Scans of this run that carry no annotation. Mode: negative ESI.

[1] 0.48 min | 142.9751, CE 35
strong (>30%): 59.0135
weak (<5%): 60.0168 69.0995 117.9078 133.1162

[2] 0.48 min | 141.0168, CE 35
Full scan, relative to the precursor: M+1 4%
strong (>30%): 59.0135

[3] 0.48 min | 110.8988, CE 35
strong (>30%): 51.6056 51.9250 52.4178 54.0203 56.0463 70.7882 81.1620 84.1807 93.5605 102.3790

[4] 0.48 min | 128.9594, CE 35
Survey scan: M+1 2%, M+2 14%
strong (>30%): 60.3343 100.9366 104.8155

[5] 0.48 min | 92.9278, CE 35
strong (>30%): 59.0133 64.0062 65.0141 88.1257 90.0201

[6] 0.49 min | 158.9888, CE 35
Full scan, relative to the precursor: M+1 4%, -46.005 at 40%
strong (>30%): 59.0135
medium (5-30%): 61.0176
weak (<5%): 60.0167 85.0134 128.9362

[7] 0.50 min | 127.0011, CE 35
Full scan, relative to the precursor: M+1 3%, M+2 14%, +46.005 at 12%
strong (>30%): 59.0135
medium (5-30%): 72.0651 76.9399 96.0364

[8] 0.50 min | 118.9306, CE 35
strong (>30%): 59.0135

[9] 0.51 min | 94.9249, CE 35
strong (>30%): 58.1931 63.1640 70.7357 73.9226 84.1052

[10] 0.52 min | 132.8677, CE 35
strong (>30%): 59.0134 87.8779 132.8672
medium (5-30%): 57.9468 106.9918

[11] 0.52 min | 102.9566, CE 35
strong (>30%): 51.6312 53.5018 56.4263 58.1308 59.0134 65.8207 67.1700 69.5448 69.7502 71.6151

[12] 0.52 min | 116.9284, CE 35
strong (>30%): 59.0133 99.9252 100.9129 116.9279
medium (5-30%): 64.9657 108.8472

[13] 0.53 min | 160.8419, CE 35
strong (>30%): 160.8416
medium (5-30%): 59.0134 59.9857 63.9445 129.9369

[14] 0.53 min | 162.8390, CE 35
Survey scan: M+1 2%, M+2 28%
strong (>30%): 162.8387
medium (5-30%): 61.9879 85.0032 122.1297 123.8686 161.0555

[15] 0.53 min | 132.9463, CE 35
strong (>30%): 59.0134 72.0510 76.0313

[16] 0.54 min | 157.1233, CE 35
strong (>30%): 59.0135

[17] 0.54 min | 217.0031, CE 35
strong (>30%): 59.0135 174.9917
medium (5-30%): 56.1534 57.6425 64.5943 74.8459 81.6906 103.7531 106.2365 134.6310

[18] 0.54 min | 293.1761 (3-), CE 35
strong (>30%): 220.1465 221.1543 236.1051
medium (5-30%): 58.7239 84.5852 96.9597 110.8986 173.5428 293.1771 420.0594

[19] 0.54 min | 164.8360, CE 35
strong (>30%): 58.8252 62.8372 76.4553 87.6644 96.7848 121.0292 121.6284 128.8146 164.8355

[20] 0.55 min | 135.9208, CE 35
strong (>30%): 61.9880
medium (5-30%): 53.5027 55.3563 57.7332 69.4947 84.2910 92.9026 101.9546 102.3908 133.5541

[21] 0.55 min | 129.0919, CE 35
strong (>30%): 51.0668 57.0342 71.9234 93.8839

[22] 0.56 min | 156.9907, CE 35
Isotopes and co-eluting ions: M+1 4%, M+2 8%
strong (>30%): 59.0135

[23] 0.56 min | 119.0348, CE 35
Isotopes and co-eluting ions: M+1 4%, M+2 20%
strong (>30%): 59.0136

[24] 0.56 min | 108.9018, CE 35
strong (>30%): 52.4768 62.2097 64.1877 67.0494 102.5238 108.9016

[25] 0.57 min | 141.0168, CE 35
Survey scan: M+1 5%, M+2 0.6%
strong (>30%): 59.0135

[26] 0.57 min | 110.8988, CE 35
strong (>30%): 61.2918 66.7913 83.9925 92.7436

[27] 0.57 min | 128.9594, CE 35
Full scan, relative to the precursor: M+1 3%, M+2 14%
strong (>30%): 55.3125 55.4410 56.3845 69.9790 71.5951 107.9668

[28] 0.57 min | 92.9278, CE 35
strong (>30%): 65.0141 68.8237 69.6783

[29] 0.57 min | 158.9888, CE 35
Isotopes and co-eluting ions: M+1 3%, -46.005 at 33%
strong (>30%): 59.0135
medium (5-30%): 61.0176
weak (<5%): 60.0167 61.0193 125.8588 147.9101

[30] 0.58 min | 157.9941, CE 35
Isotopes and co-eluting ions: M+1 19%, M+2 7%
strong (>30%): 59.0135
medium (5-30%): 60.0168
weak (<5%): 53.5130 57.9753 59.4098 62.2089 66.2040 79.6135 81.1467

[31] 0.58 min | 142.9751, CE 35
strong (>30%): 59.0135
weak (<5%): 55.0258 55.9303

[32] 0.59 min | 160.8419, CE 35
strong (>30%): 160.8419
medium (5-30%): 59.0134 68.3737 74.2899 83.4202 88.6890 92.4661 100.5149 127.3661 154.4420

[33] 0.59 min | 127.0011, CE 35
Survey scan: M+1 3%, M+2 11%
strong (>30%): 59.0135
medium (5-30%): 57.1600 58.0099 58.2144 76.1565 79.6717 82.0001 88.1955 98.3908 121.6185

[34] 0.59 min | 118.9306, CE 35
strong (>30%): 59.0135

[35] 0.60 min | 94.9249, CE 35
strong (>30%): 53.2495 64.3141 75.5892 76.9695 78.1805

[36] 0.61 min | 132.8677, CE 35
strong (>30%): 59.0134 132.8670
medium (5-30%): 60.7972 63.4644 63.5664 81.0927 82.1938 130.4310

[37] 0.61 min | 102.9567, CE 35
strong (>30%): 58.1382 72.4581 99.2553

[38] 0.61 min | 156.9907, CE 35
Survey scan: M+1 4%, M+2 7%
strong (>30%): 59.0135

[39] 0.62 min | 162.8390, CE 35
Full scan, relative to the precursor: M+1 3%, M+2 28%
strong (>30%): 61.9878 162.8385
medium (5-30%): 83.9428 113.1153 122.1384

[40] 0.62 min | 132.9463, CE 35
strong (>30%): 59.0134
medium (5-30%): 89.0548 118.1557

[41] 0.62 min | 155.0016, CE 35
strong (>30%): 59.0135
weak (<5%): 76.9696 84.0108 91.0139

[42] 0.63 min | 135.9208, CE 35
strong (>30%): 61.9881
medium (5-30%): 58.9620 73.9699 89.9792

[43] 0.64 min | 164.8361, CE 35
strong (>30%): 56.6648 57.5680 64.1660 74.5604 103.1417 155.2107 164.8357

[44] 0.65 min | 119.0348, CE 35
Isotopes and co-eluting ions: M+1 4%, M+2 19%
strong (>30%): 59.0135

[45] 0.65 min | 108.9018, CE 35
strong (>30%): 50.1823 53.3489 53.5500 66.2337 66.5985 89.2177 90.1823 93.3192 97.8095 106.3154

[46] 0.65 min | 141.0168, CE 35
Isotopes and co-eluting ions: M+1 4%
strong (>30%): 59.0135

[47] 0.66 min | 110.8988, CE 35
strong (>30%): 50.9224 58.0071 59.0118 76.9831

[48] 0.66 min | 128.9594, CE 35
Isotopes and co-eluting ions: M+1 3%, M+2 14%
strong (>30%): 58.5056 67.6399 125.7221

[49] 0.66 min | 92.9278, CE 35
strong (>30%): 50.2541 55.7046 58.9126 65.0140 79.0016 82.2557

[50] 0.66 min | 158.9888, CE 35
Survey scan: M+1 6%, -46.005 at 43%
strong (>30%): 59.0135
medium (5-30%): 61.0177
weak (<5%): 56.0441 58.9638 60.0167 154.9357

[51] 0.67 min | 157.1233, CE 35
strong (>30%): 59.0135

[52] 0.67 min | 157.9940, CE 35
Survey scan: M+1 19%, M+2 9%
strong (>30%): 59.0135 60.0168
weak (<5%): 61.9880 68.0907 117.8735 120.1187 128.8446

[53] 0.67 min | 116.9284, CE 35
strong (>30%): 59.0134 99.9253 116.9279
medium (5-30%): 73.0290 85.9042

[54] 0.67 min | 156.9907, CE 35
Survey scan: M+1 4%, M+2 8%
strong (>30%): 59.0135

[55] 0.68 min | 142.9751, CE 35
strong (>30%): 59.0135
weak (<5%): 50.9059 72.9418 121.8318

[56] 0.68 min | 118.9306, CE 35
strong (>30%): 59.0135

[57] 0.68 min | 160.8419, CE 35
strong (>30%): 160.8418
medium (5-30%): 53.3754 57.5025 69.2183 74.4222 89.3040 90.0136 107.5211 113.3027 146.6689

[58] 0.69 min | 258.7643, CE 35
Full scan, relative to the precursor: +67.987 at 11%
strong (>30%): 108.9016 110.8987
medium (5-30%): 51.9427 58.0554 65.0911 84.0936 215.9894

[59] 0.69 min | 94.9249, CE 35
strong (>30%): 53.6704 55.3885 60.0528 61.8001 62.4712 76.9696 78.9240

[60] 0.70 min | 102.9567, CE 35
strong (>30%): 51.3698 59.0134 69.7126 75.1513 76.4497 77.1020 84.5990

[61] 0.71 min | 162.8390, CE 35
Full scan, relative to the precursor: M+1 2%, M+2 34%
strong (>30%): 61.9879 162.8387
medium (5-30%): 88.0964 92.9770 105.0538 118.0785 146.9955

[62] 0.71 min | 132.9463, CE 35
strong (>30%): 59.0136
medium (5-30%): 80.0312 87.0399 87.9721 129.8805

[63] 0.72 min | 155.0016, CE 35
strong (>30%): 59.0135
weak (<5%): 55.2279 61.0978 61.3613 78.4613 91.4383 94.9160 96.3331 112.6137 125.4159

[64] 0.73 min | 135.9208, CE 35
strong (>30%): 61.9880
medium (5-30%): 60.9997 68.0158 99.0937 104.9539 129.9679

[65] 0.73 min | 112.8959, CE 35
strong (>30%): 59.7443 63.8898 68.9952 75.8253 76.4918 83.6858

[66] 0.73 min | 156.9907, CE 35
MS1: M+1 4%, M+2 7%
strong (>30%): 59.0135

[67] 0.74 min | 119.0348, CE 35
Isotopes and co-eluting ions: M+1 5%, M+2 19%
strong (>30%): 59.0135

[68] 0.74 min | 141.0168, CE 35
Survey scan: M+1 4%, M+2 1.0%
strong (>30%): 59.0135
weak (<5%): 50.2010 80.9401

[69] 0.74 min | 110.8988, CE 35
strong (>30%): 52.5541 60.7784 73.5336 107.0675

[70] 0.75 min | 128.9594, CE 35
strong (>30%): 51.9228 69.0385 73.0095 74.0314 80.9604

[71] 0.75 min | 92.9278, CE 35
strong (>30%): 57.2898 63.4251 65.0140 65.9980 82.7429

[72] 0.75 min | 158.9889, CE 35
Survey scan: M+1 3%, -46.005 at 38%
strong (>30%): 59.0135
medium (5-30%): 61.0176
weak (<5%): 53.9570 60.0168 67.0022 74.1080 99.0774 117.9910

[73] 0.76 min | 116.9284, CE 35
strong (>30%): 59.0133 99.9254 116.9282
medium (5-30%): 74.9580 90.0565

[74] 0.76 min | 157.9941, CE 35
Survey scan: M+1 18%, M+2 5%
strong (>30%): 59.0135 60.0168
weak (<5%): 57.0472 61.9879 66.0555 73.0395 117.8949 146.1054 150.0080

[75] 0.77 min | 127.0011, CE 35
strong (>30%): 59.0135
medium (5-30%): 57.1424 67.1325 71.4448 75.8075 83.4862 87.9590 97.3227 99.8446

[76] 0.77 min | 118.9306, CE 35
strong (>30%): 59.0135

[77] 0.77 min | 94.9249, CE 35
strong (>30%): 51.5718 61.5984 64.2350 71.0588

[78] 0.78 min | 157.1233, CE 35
strong (>30%): 59.0135

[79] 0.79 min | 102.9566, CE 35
strong (>30%): 53.4327 59.0133 60.7024 63.8231 93.0326 94.5996

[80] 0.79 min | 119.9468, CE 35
strong (>30%): 59.0135
medium (5-30%): 60.0168

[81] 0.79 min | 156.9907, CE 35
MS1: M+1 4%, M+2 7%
strong (>30%): 59.0135

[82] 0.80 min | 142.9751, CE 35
strong (>30%): 59.0135
weak (<5%): 54.9801 72.0749 113.9608

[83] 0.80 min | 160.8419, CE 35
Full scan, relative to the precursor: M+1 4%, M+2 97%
strong (>30%): 59.0135 160.8416
medium (5-30%): 68.9486 94.9685

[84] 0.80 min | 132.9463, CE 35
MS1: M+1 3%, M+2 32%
strong (>30%): 59.0136
medium (5-30%): 54.7716 56.1313 57.1264 63.7163 71.1150 78.4140 97.7543 103.5609 106.3997

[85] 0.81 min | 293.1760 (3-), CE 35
strong (>30%): 220.1465 221.1543 236.1052
medium (5-30%): 84.3373 87.6108 110.8986 161.4176 173.5559 293.1772 310.7950

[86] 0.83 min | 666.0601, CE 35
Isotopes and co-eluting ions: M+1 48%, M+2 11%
strong (>30%): 666.0589
medium (5-30%): 184.0399 358.9999
weak (<5%): 179.0094 193.0654 221.0604 248.0475 249.0552 620.0659 636.0607

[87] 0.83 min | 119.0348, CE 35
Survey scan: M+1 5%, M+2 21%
strong (>30%): 59.0135

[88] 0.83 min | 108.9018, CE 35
strong (>30%): 64.9139 65.8735 67.3085 68.3099 69.5709 69.6360 75.7213 82.3161 92.2832 108.9016

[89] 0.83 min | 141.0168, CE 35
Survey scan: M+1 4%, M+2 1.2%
strong (>30%): 59.0135
weak (<5%): 105.1020 113.9108

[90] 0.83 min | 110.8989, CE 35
strong (>30%): 53.8643 54.5614 86.7646 94.5854

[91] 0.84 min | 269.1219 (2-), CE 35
strong (>30%): 226.0665 269.1213
medium (5-30%): 176.0040 176.5073 183.0117 183.5148 219.0585 226.5685
weak (<5%): 79.9568 233.0745

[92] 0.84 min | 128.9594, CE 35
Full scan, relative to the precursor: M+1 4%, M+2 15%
strong (>30%): 53.5702 53.7694 58.8510 66.5953 82.3962 97.6601 114.2170 121.0246

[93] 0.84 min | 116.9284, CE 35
strong (>30%): 99.9254 116.9280
medium (5-30%): 54.0462 59.0134 63.0753

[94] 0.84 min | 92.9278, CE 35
strong (>30%): 54.1089 56.4000 59.0134 65.0141 69.4152 73.0629

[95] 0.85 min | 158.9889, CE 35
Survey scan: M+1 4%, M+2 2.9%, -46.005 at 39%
strong (>30%): 59.0135
medium (5-30%): 61.0176
weak (<5%): 53.0414 60.0167 116.9281 119.0101 137.1698

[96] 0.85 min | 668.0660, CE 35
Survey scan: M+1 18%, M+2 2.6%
strong (>30%): 668.0624
medium (5-30%): 184.0399
weak (<5%): 185.0432 221.0602 222.0635 249.0550 360.0011 361.0016 622.0703 638.0662

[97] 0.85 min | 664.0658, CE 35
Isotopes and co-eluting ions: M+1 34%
strong (>30%): 664.0644
medium (5-30%): 184.0399
weak (<5%): 179.0090 221.0603 248.0475 249.0550 357.0063 484.0348 618.0701 634.0681

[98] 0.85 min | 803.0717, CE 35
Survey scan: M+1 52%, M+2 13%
strong (>30%): 803.0701
medium (5-30%): 265.1476 756.0676
weak (<5%): 76.9244 281.2489 303.2317 422.4625 578.2835 617.2238 730.6688

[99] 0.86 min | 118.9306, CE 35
strong (>30%): 59.0135

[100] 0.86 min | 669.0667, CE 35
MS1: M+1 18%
strong (>30%): 669.0641
medium (5-30%): 184.0400
weak (<5%): 185.0429 360.0017 361.0001 362.0017 473.2827 588.4373 623.0715 639.0660

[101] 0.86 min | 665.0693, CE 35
strong (>30%): 184.0400 221.0604 249.0554 358.9998 620.0664 665.0674
medium (5-30%): 193.0657 248.0476 486.0310 636.0613

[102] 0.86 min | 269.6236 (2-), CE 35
strong (>30%): 183.0117 226.0666 226.5686 269.6230
medium (5-30%): 176.0038 176.5073 183.5144 219.0588 219.5606 227.0628

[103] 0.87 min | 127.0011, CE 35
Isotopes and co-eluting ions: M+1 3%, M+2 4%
strong (>30%): 59.0135
medium (5-30%): 70.1705 81.2936

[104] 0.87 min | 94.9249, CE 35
strong (>30%): 53.2710 53.9265

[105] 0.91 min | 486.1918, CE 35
strong (>30%): 62.9638 78.9587 280.1232 406.2343 469.2506 470.2550
medium (5-30%): 96.9597 421.3097 422.3134 471.2621

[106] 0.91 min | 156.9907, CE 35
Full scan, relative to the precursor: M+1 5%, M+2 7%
strong (>30%): 59.0135

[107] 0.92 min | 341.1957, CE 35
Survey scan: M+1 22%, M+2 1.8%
strong (>30%): 185.0076 341.1968
medium (5-30%): 183.0117 184.0149 185.0163 186.0159
weak (<5%): 119.0497 172.0000 186.0242 199.0233

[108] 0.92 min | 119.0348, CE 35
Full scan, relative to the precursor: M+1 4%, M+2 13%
strong (>30%): 59.0135

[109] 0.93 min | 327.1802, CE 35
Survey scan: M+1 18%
strong (>30%): 185.0076 327.1806
medium (5-30%): 183.0117 184.0149 185.0163 186.0157
weak (<5%): 96.9597 171.9993 199.0234 265.1476

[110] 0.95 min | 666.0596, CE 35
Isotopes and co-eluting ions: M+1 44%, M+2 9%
strong (>30%): 666.0590
medium (5-30%): 184.0398 199.1699 227.2012 255.2322 325.1839 339.1996
weak (<5%): 228.2042 340.2024 358.9991

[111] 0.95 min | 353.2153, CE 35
strong (>30%): 96.9598
medium (5-30%): 79.9570 122.9754 183.0117
weak (<5%): 94.9800 95.9514 184.0184 197.0263

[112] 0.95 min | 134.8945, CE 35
strong (>30%): 99.9253 134.8943
medium (5-30%): 57.9489

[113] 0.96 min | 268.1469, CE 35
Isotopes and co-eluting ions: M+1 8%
strong (>30%): 98.9555 268.1456
medium (5-30%): 96.9595 98.9636 193.9424
weak (<5%): 63.9788 68.9705 84.9977 170.8418 253.2608

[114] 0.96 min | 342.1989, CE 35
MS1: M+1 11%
strong (>30%): 185.0074 342.1981
medium (5-30%): 185.0158 186.0101
weak (<5%): 98.9297 187.0172 194.2235 216.9894 222.2729 301.2896

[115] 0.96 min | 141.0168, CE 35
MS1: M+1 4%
strong (>30%): 59.0135
weak (<5%): 54.7247 59.6374 68.0285 75.1456 94.6077 98.5066

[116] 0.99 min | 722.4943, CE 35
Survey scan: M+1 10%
strong (>30%): 253.2169 254.2203 255.2347 256.2366 722.4976
medium (5-30%): 78.9587 152.9954 255.2210 257.2389
weak (<5%): 258.2414

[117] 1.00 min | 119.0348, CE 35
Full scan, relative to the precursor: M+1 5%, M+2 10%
strong (>30%): 59.0135

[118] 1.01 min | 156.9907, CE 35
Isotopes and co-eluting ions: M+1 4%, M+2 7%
strong (>30%): 59.0135

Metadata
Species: Vibrio cholerae
Mass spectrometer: Thermo Fusion Orbitrap
Genotype: wild type
Strain: N16961 background
Material: bacterial cells
Method: hilic neg
This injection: sample source: Bacterial origin
Title: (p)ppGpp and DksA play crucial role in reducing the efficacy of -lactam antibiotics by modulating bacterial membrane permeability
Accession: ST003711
